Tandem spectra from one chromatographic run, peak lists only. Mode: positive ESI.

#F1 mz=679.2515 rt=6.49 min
strong (>30%): 365.136 337.102
medium (5-30%): 366.136 338.110
weak (<5%): 367.137

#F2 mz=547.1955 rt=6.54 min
strong (>30%): 338.112 337.102
medium (5-30%): 545.354 545.001 518.181 431.227 366.145 365.139 359.385 339.113 338.027 336.975 336.117 333.366 234.007 233.072
weak (<5%): 524.057 475.116

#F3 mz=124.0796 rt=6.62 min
strong (>30%): 124.081
medium (5-30%): 97.063

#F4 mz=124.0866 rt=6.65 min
strong (>30%): 124.085
medium (5-30%): 83.057

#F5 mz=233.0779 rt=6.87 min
strong (>30%): 207.116

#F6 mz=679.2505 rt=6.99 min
strong (>30%): 365.135 337.104
medium (5-30%): 366.135 338.109
weak (<5%): 367.139 366.089 365.017 339.110

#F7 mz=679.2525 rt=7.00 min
strong (>30%): 365.134 337.104
medium (5-30%): 366.136 366.085 338.101
weak (<5%): 336.999

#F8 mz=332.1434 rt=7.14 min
strong (>30%): 315.095 149.060
medium (5-30%): 316.117 313.202 301.154 266.243 150.082 139.147 105.035

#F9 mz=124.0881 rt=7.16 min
strong (>30%): 124.085
medium (5-30%): 120.979 97.077

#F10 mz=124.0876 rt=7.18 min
strong (>30%): 124.087
medium (5-30%): 80.592

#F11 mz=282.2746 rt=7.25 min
strong (>30%): 282.272
medium (5-30%): 265.262 265.224 265.143 264.238 254.055 253.229 247.201 245.233 241.200 227.201 194.113 181.165 171.145 166.124 150.143 149.138

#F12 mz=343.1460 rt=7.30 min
strong (>30%): 164.079 163.076 105.034
medium (5-30%): 341.211 265.115

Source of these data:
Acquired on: maXis
Run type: blank
Method: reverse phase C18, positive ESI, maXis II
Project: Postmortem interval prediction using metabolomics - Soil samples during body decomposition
